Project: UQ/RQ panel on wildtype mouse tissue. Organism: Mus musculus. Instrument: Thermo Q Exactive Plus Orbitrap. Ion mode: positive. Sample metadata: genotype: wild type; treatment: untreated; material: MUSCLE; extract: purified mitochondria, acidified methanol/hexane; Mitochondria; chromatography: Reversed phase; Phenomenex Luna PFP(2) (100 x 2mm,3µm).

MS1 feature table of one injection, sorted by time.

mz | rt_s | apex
657.233 | 32 | 2.5e4
601.164 | 32 | 2.4e4
696.438 | 32 | 2.3e4
783.575 | 32 | 2.1e4
633.185 | 32 | 5.0e4
928.775 | 32 | 3.8e4
766.549 | 32 | 3.5e4
900.746 | 32 | 2.9e4
763.601 | 32 | 2.4e4
749.252 | 32 | 2.2e4
827.181 | 32 | 2.2e4
794.562 | 32 | 2.0e4
698.276 | 32 | 5.8e4
627.534 | 32 | 1.6e4
678.477 | 32 | 1.5e4
702.292 | 32 | 7.5e4
710.273 | 32 | 3.8e4
871.290 | 32 | 3.1e4
960.337 | 32 | 6.7e4
950.359 | 32 | 6.0e4
852.228 | 32 | 5.7e4
748.275 | 32 | 5.2e4
608.446 | 32 | 3.9e4
678.208 | 32 | 3.8e4
915.319 | 32 | 3.5e4
745.207 | 32 | 2.7e4
735.572 | 32 | 2.3e4
781.251 | 32 | 6.4e4
776.172 | 32 | 6.3e4
870.314 | 32 | 4.6e4
637.130 | 32 | 4.4e4
834.248 | 32 | 4.0e4
884.292 | 32 | 3.8e4
658.263 | 32 | 2.7e4
652.227 | 32 | 2.5e4
625.289 | 32 | 2.1e4
752.275 | 32 | 2.0e4
611.126 | 32 | 1.9e4
829.315 | 32 | 1.8e4
658.149 | 32 | 1.6e4
890.306 | 33 | 7.5e4
700.176 | 33 | 7.4e4
804.311 | 33 | 7.2e4
682.165 | 33 | 6.6e4
966.355 | 33 | 6.1e4
803.235 | 33 | 5.8e4
643.182 | 33 | 5.7e4
796.160 | 33 | 4.9e4
664.212 | 33 | 4.0e4
730.243 | 33 | 3.7e4
714.184 | 33 | 3.7e4
642.174 | 33 | 3.6e4
751.297 | 33 | 3.4e4
826.273 | 33 | 3.2e4
646.194 | 33 | 3.0e4
744.224 | 33 | 2.7e4
913.346 | 33 | 2.5e4
743.215 | 33 | 2.1e4
600.250 | 33 | 6.7e4
649.203 | 33 | 5.8e4
809.264 | 33 | 4.4e4
787.232 | 33 | 4.0e4
672.194 | 33 | 3.9e4
919.346 | 33 | 3.9e4
613.222 | 33 | 3.8e4
620.134 | 33 | 3.4e4
679.290 | 33 | 3.3e4
757.282 | 33 | 3.2e4
726.107 | 33 | 2.5e4
602.161 | 33 | 2.4e4
679.125 | 33 | 2.1e4
633.282 | 33 | 2.1e4
724.116 | 33 | 1.7e4
697.155 | 33 | 1.5e4
886.171 | 33 | 1.5e4
861.202 | 33 | 1.4e4
689.208 | 33 | 5.2e4
671.213 | 33 | 3.9e4
692.191 | 33 | 2.8e4
720.213 | 33 | 2.6e4
692.070 | 33 | 2.1e4
737.096 | 33 | 1.7e4
675.184 | 33 | 1.5e4
628.171 | 33 | 1.5e4
654.263 | 33 | 1.4e4
801.257 | 33 | 2.1e4
673.218 | 33 | 1.4e4
607.183 | 33 | 3.6e4
703.222 | 33 | 2.5e4
627.158 | 33 | 2.4e4
681.222 | 34 | 1.4e4
711.069 | 34 | 1.4e4
663.217 | 34 | 2.8e4
708.258 | 34 | 2.2e4
664.204 | 34 | 2.1e4
713.067 | 34 | 1.4e4
633.290 | 34 | 2.1e4
608.378 | 34 | 1.6e4
636.250 | 34 | 3.1e4
657.147 | 34 | 2.0e4
